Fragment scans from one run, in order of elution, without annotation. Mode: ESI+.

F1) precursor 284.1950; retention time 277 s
72.079 3
79.871 3
115.065 4
144.054 3
146.060 26
147.067 11
154.076 5
158.059 8
159.070 49
160.069 8
162.033 3
170.057 3
172.076 30
173.086 12
174.058 14
175.060 45
176.065 4
182.094 3
183.057 5
184.074 31
185.079 19
186.056 59
187.091 3
188.072 20
189.074 7
198.090 21
199.091 8
200.069 18
201.072 3
202.093 4
203.092 3
216.102 3
240.182 3
244.173 3
266.022 3
284.198 100

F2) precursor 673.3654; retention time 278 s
158.988 12
196.023 7
201.008 10
211.062 8
211.131 15
221.040 12
222.064 8
239.087 12
263.036 9
265.150 8
286.185 7
298.158 7
304.120 8
313.157 7
315.105 74
316.108 9
331.140 9
332.150 9
337.094 9
357.174 8
373.142 7
381.253 62
382.261 28
383.257 7
391.158 9
399.205 8
409.110 11
422.196 9
440.129 12
470.690 13
478.410 12
503.242 20
522.417 15
527.305 27
528.308 15
673.373 100

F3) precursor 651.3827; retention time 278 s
85.021 5
99.082 7
107.079 6
109.100 9
111.041 4
111.119 5
120.054 5
129.051 4
135.117 17
145.043 4
147.064 5
153.125 69
154.127 7
157.121 6
169.053 5
171.061 5
171.137 100
172.166 4
189.153 5
195.070 4
213.076 6
226.129 4
227.117 4
235.121 6
239.093 19
251.110 5
274.183 5
275.168 5
293.114 7
296.159 5
298.235 4
308.975 5
378.982 5
383.207 4
407.178 6
501.934 5

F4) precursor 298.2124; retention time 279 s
130.065 1
145.051 2
146.056 1
158.059 2
159.068 40
160.071 4
162.056 1
172.075 44
173.080 9
174.083 1
183.069 1
184.074 3
185.081 2
186.089 3
196.073 1
198.090 3
199.095 1
200.103 1
210.092 1
211.095 1
212.104 1
296.199 6
298.216 100

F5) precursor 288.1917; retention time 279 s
130.066 1
133.049 1
146.059 4
147.066 4
158.057 1
159.067 10
160.071 1
162.057 1
172.073 3
173.082 1
174.058 1
175.062 30
176.065 4
177.072 1
186.056 5
187.057 1
188.068 9
189.074 3
190.079 1
198.092 1
200.074 1
202.083 1
286.199 8
288.196 100

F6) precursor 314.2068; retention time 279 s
130.061 5
132.041 2
146.058 4
158.058 13
159.067 63
160.072 15
161.085 2
162.052 11
163.057 3
172.073 47
173.077 6
174.055 7
175.061 23
176.067 11
183.066 10
184.073 17
185.081 5
186.089 10
188.070 9
196.073 7
198.090 9
199.090 3
200.102 7
202.084 11
210.089 4
212.106 5
214.117 3
216.098 6
226.127 3
228.130 3
230.113 8
240.132 3
244.129 3
296.199 8
312.206 4
314.211 100

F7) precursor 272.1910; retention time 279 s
106.066 4
113.029 4
131.062 4
134.066 4
144.039 3
145.053 4
146.061 4
147.072 8
148.071 3
153.910 3
158.062 4
159.068 100
160.070 12
161.044 3
163.057 4
168.074 5
172.072 35
173.087 5
174.057 10
175.063 51
176.070 4
184.075 56
185.076 20
186.056 42
187.052 13
188.072 16
189.089 5
198.092 8
199.085 5
200.091 4
204.174 3
212.073 3
213.123 4
228.146 6
270.185 91
270.289 4

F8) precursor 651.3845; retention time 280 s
75.042 6
85.030 5
97.068 10
111.114 12
115.003 5
126.135 7
127.118 9
129.087 7
135.114 25
136.117 7
152.982 4
153.046 10
153.125 75
154.127 15
171.136 100
172.141 5
174.020 4
189.147 6
193.081 6
202.066 4
213.076 5
229.101 4
234.135 6
239.077 6
257.101 14
275.114 19
290.004 7
293.123 5
300.165 4
341.273 5
383.943 9
387.197 4
466.137 10
469.101 5
629.233 6

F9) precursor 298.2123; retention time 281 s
70.075 1
105.031 1
120.047 2
130.065 2
145.051 4
146.063 2
158.058 4
159.068 100
160.073 15
172.076 94
173.079 21
174.080 2
175.062 4
177.044 2
182.093 1
183.067 4
184.075 11
185.082 3
186.092 6
196.074 3
197.080 4
198.090 9
199.092 3
200.102 2
210.092 14
211.093 2
212.108 2
214.122 1
224.108 1
227.116 1
228.132 1
238.132 1
296.201 22

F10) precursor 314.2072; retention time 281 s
130.067 4
132.045 5
146.058 6
158.058 25
159.068 100
160.074 26
162.054 24
172.074 70
173.079 17
174.058 8
175.062 26
176.068 7
183.074 8
184.075 28
185.082 6
186.091 11
188.069 17
189.076 4
196.078 13
197.079 6
198.093 15
199.099 6
200.101 7
202.087 4
210.091 14
212.103 9
214.113 4
216.102 14
226.119 6
230.115 10
254.153 3
258.150 4
270.190 4
296.198 18
297.199 4
312.212 6

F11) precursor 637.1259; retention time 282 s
139.107 19
144.077 8
153.126 60
158.130 11
171.142 14
175.064 9
186.057 14
189.146 9
213.096 8
249.961 8
257.116 8
260.167 85
261.172 13
272.981 9
276.933 16
289.009 18
294.945 47
299.998 8
301.006 22
307.013 10
308.024 10
312.958 10
328.259 10
333.979 9
334.991 15
335.984 11
347.187 8
351.990 10
363.029 8
378.977 14
459.100 14
492.111 9
534.091 27
536.090 100
537.094 19
538.089 18

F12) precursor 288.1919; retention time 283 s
130.065 2
146.060 11
147.067 16
148.070 2
159.068 12
172.075 7
173.082 2
174.054 4
175.062 100
176.066 11
186.056 12
188.069 27
189.075 6
200.078 2
202.081 3
219.175 2
286.208 31

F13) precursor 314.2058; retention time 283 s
117.056 5
130.060 5
145.059 5
146.059 6
158.060 9
159.066 36
160.072 10
162.058 9
172.077 29
173.083 6
174.056 7
175.062 15
176.072 9
184.076 6
185.082 8
186.091 5
188.071 8
196.071 6
197.084 3
198.092 15
199.091 8
200.094 3
202.090 10
210.091 9
211.100 3
212.102 6
216.103 9
226.130 3
230.116 3
240.136 3
245.067 3
260.062 3
296.196 3
297.206 4
312.232 8
314.210 100

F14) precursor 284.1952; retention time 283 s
116.079 4
132.051 4
133.058 3
142.065 4
144.049 11
145.059 7
146.061 37
147.068 9
148.051 3
159.068 91
160.074 10
168.078 11
170.064 4
172.076 70
173.080 10
174.056 42
175.062 69
176.067 6
184.076 80
185.083 32
186.058 100
187.051 4
187.123 4
188.071 34
189.081 17
198.095 16
200.069 27
201.078 11
202.086 25
212.101 4
213.096 5
219.168 3
221.173 4
230.183 3
254.151 4
258.129 4

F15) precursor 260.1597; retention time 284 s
92.061 2
133.053 3
136.074 2
146.061 8
147.065 6
149.078 2
159.069 6
163.057 2
172.078 5
174.054 2
174.994 1
175.062 43
176.063 9
186.054 11
187.083 2
188.072 13
189.081 6
200.099 3
213.152 3
215.082 2
234.946 2
258.172 2
260.163 100

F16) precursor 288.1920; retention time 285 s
133.051 2
146.059 11
147.067 12
148.069 2
159.067 4
162.054 2
172.075 2
174.052 2
175.064 100
176.065 11
186.055 15
187.055 2
188.069 27
189.075 6
190.081 2
200.097 2
202.086 3
286.187 11

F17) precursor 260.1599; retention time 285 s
145.051 5
146.061 19
147.068 18
159.065 9
160.068 5
173.071 4
174.062 5
174.988 4
175.062 100
176.068 16
177.069 3
179.059 3
186.059 11
188.069 20
189.091 4
190.090 6
205.105 3
212.240 5
225.105 4
228.147 5
247.127 3
258.145 15

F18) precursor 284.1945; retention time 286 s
105.070 2
119.072 2
130.065 5
132.046 3
146.062 13
147.069 6
158.058 3
159.067 10
160.068 2
166.066 2
172.078 8
173.071 2
174.060 7
175.062 45
176.062 3
184.073 25
185.078 5
185.199 2
185.897 2
186.054 100
187.054 7
188.071 14
189.072 3
189.792 2
198.094 3
199.051 2
200.070 10
201.067 4
202.085 8
203.092 2
209.076 2
214.081 3
214.260 2
225.153 2
230.125 2
246.747 2

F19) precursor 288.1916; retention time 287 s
130.065 2
133.050 2
146.060 10
147.067 15
159.070 5
162.056 2
174.055 4
175.062 100
176.066 13
186.054 32
187.056 5
188.069 29
189.075 7
200.071 3
202.086 6
286.183 35

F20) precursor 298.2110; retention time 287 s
104.047 3
131.072 3
134.066 3
135.896 4
143.000 3
144.044 5
145.053 5
147.076 5
158.060 7
159.066 98
160.075 14
168.083 10
172.074 100
173.080 24
174.053 7
175.060 12
176.061 4
177.043 4
183.066 6
184.073 27
185.081 23
186.086 17
188.072 3
196.077 4
198.088 8
199.095 3
202.085 9
209.076 4
210.090 6
211.092 7
212.095 6
214.064 3
224.245 3
227.093 5
253.074 3
296.200 33

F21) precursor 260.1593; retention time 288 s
92.061 5
99.025 9
105.044 7
146.058 30
147.066 20
159.072 6
161.053 5
172.074 11
173.088 6
174.990 6
175.062 100
176.066 12
176.963 3
186.051 36
188.070 46
189.090 5
190.078 8
200.069 15
201.071 7
202.087 5
218.008 7
258.148 18

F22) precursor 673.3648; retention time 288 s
159.077 15
163.057 16
185.010 9
197.033 9
211.130 19
245.027 11
245.117 9
248.994 12
261.148 14
269.109 9
272.949 11
295.162 9
305.129 9
311.153 13
313.259 10
315.109 90
316.103 12
317.123 12
333.118 17
343.148 10
357.201 9
361.028 14
367.781 14
373.154 10
378.741 13
381.262 100
382.265 13
400.250 10
477.199 11
489.220 11
503.241 54
527.323 16
544.291 12
555.216 15
562.298 9
571.358 9

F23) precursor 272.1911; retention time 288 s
115.031 9
145.058 8
146.060 20
147.076 7
158.074 9
159.069 92
160.070 18
161.004 12
168.085 9
169.078 11
172.072 57
173.083 23
174.062 8
175.061 100
181.824 7
184.074 66
185.078 27
186.051 51
187.088 9
189.074 30
198.100 13
199.097 8
200.096 11
202.087 25
214.129 9
223.072 14
229.980 10
243.165 8
270.182 53

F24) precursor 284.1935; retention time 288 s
106.059 2
115.058 1
139.027 2
144.077 2
146.056 13
147.064 5
158.078 1
159.069 10
161.040 1
162.090 2
163.057 2
167.070 1
168.084 2
171.073 2
172.076 6
174.052 10
175.061 28
176.066 2
183.064 1
184.072 12
185.083 4
186.054 100
187.056 8
188.074 15
189.074 4
190.081 1
192.064 2
196.122 2
198.084 7
200.076 8
201.078 7
202.084 9
214.088 5
216.124 1
240.143 2
255.116 2

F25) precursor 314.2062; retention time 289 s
120.040 13
128.054 5
130.060 7
146.059 28
147.063 11
156.083 9
158.062 30
159.068 100
160.072 14
162.055 25
170.057 5
172.075 59
173.077 20
174.053 36
175.063 60
176.070 22
183.071 33
184.075 47
185.083 18
186.060 26
188.068 30
189.076 12
196.079 6
198.091 96
199.095 13
200.080 5
202.079 7
210.091 7
212.110 13
213.120 7
216.112 5
226.123 7
227.132 6
272.202 7
296.203 13
312.231 35

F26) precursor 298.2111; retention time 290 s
91.055 2
120.075 1
126.050 1
130.060 1
139.049 1
145.051 3
155.063 2
156.081 1
158.062 1
159.067 42
160.073 8
163.065 2
172.076 29
173.081 8
174.060 2
175.065 5
183.066 4
184.074 30
185.083 5
186.090 6
187.114 1
196.079 5
197.084 3
198.092 4
199.102 2
200.109 4
210.092 8
211.104 3
212.103 2
224.108 3
224.923 2
225.109 1
226.110 2
254.181 1
296.196 20
298.215 100

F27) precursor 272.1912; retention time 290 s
130.075 10
141.071 9
142.065 17
146.058 47
147.066 26
157.994 11
158.050 13
159.067 39
160.074 9
168.076 13
172.072 81
173.083 15
174.057 27
175.060 90
184.076 46
185.083 40
186.067 15
187.049 13
189.072 11
198.100 13
200.100 13
202.085 13
215.101 13
228.147 10
251.040 10
270.186 100

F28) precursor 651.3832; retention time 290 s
71.050 5
83.087 3
85.027 8
93.069 6
95.085 6
111.040 5
111.113 3
115.079 4
129.057 12
135.115 30
136.119 5
153.053 11
153.127 100
154.053 3
154.127 16
171.066 3
171.137 88
172.075 3
172.145 12
173.012 3
183.073 3
189.144 11
201.074 5
213.077 4
217.172 3
218.074 3
221.078 3
239.090 12
240.093 4
257.102 8
274.198 3
293.122 8
322.167 3
353.228 3
477.464 3
550.096 3

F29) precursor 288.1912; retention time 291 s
118.065 1
130.069 1
133.051 1
146.059 15
147.068 9
148.071 2
159.066 2
160.067 2
162.053 2
172.075 3
174.053 7
175.062 64
176.066 8
186.055 80
187.059 8
188.070 23
189.077 7
198.089 2
200.071 5
201.076 3
202.083 9
214.085 2
219.170 1
286.182 100

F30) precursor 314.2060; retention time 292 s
86.098 11
120.041 9
130.065 12
132.058 8
134.059 8
146.061 17
147.068 12
156.085 11
158.055 14
159.068 100
160.072 19
162.059 30
163.060 11
172.076 82
173.076 14
174.055 61
175.061 86
176.068 20
183.067 25
184.072 21
185.077 9
186.089 21
188.069 39
189.076 15
197.079 9
198.090 52
202.084 9
212.092 13
214.139 12
216.093 31
228.134 10
230.113 17
240.143 10
244.137 8
254.242 9
312.230 90

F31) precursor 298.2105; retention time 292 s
69.065 5
92.061 4
146.058 5
158.058 5
159.067 100
160.072 9
161.068 4
166.050 3
168.079 16
172.076 62
173.083 8
174.060 3
175.061 5
181.086 3
183.067 8
184.076 54
185.081 44
186.086 17
187.132 4
193.064 4
197.080 7
198.092 19
199.100 7
200.104 6
202.085 5
210.086 10
212.100 8
220.027 5
223.082 3
224.112 3
235.151 4
236.169 4
255.290 3
256.204 5
268.169 3
296.203 12

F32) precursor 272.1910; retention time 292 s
105.031 14
119.079 11
132.077 10
134.030 13
146.055 15
147.077 8
159.066 100
160.070 36
172.073 41
173.071 12
175.061 61
177.035 7
184.072 31
185.082 32
186.058 32
187.088 10
188.073 12
201.072 13
270.185 58

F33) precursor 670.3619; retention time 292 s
98.974 12
111.035 12
129.054 18
148.068 13
153.050 12
153.126 49
163.057 13
171.054 14
171.143 26
201.081 24
206.147 13
207.017 19
209.030 13
215.110 17
221.031 12
239.086 20
257.158 14
263.037 20
274.120 14
275.105 12
276.087 13
295.147 21
305.127 15
313.140 15
315.107 98
333.117 27
366.719 18
381.257 100
409.168 24
465.410 13
503.248 44
519.212 15
527.323 36
537.214 35
538.222 13
561.276 17

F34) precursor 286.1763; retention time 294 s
146.059 15
147.068 7
158.058 1
159.067 4
161.046 1
174.053 7
175.062 54
176.065 6
184.081 1
186.054 100
187.057 11
188.069 18
189.074 4
199.065 1
200.070 8
201.079 3
202.084 7
214.087 3
284.199 1

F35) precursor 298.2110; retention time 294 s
120.040 4
130.067 4
158.055 6
159.002 2
159.067 100
160.068 13
168.081 11
172.074 71
173.076 16
174.054 3
175.064 6
176.070 4
177.043 4
183.064 3
184.073 63
185.083 36
186.090 20
188.074 5
196.073 2
198.090 17
199.095 6
200.116 4
209.076 3
209.916 2
210.090 4
211.097 2
212.110 3
214.088 3
236.257 3
242.152 3
254.161 3
283.282 3
286.822 5
296.198 14

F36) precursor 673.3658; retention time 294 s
107.086 5
129.055 16
162.082 4
166.996 5
170.993 5
177.007 8
187.060 10
191.020 7
203.022 12
211.129 25
245.032 6
263.043 10
269.103 4
286.183 6
295.144 5
305.116 6
315.104 95
316.112 12
331.150 6
333.112 12
334.114 5
357.186 12
367.097 5
373.140 5
381.260 100
382.263 27
391.157 5
409.176 11
503.241 27
504.252 18
505.206 5
506.290 4
527.320 41
528.314 11
537.220 6
561.286 5

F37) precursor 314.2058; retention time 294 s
116.052 3
132.045 5
133.050 9
144.070 4
146.059 12
158.053 4
159.067 63
160.073 16
162.056 12
172.074 32
173.079 6
173.911 3
174.052 11
175.063 64
176.070 11
184.076 30
185.079 5
186.085 21
187.088 3
188.069 22
189.078 5
190.064 6
197.082 6
198.088 15
199.062 6
200.097 11
202.090 8
213.102 4
215.088 4
216.095 7
217.097 3
225.038 3
227.084 4
270.185 7
296.212 4
312.231 100

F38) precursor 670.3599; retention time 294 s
85.029 21
110.946 9
111.042 14
129.056 17
135.117 14
153.051 15
153.130 31
170.998 14
171.136 14
173.011 12
185.018 19
211.126 28
221.031 9
245.033 9
263.048 20
295.151 14
305.132 18
315.102 59
316.109 20
317.138 8
329.126 25
333.114 17
349.085 13
357.188 17
381.257 100
382.268 12
391.167 22
409.182 13
503.250 44
519.215 11
527.323 50
528.335 10
537.217 28
555.220 15
561.282 17
562.302 9

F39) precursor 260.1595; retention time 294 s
146.056 28
147.063 18
159.076 11
162.960 7
174.071 8
175.061 100
176.070 15
184.075 8
186.067 5
187.057 9
188.069 23
190.078 11
200.015 10
258.147 19

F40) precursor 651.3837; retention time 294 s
81.064 1
83.050 2
85.027 4
95.081 3
97.069 2
107.085 4
109.102 1
111.050 4
111.116 3
113.066 1
129.057 3
135.117 25
136.117 3
147.065 5
153.056 3
153.126 100
154.129 9
163.056 1
171.064 4
171.138 94
172.143 9
173.141 2
175.070 1
179.068 2
183.060 1
189.147 8
190.148 1
193.081 1
201.077 3
213.083 1
239.091 12
257.100 5
258.096 1
275.113 5
293.126 5
341.261 2

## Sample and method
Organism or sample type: Pseudomonas aeruginosa
Instrument: microTOF LC
This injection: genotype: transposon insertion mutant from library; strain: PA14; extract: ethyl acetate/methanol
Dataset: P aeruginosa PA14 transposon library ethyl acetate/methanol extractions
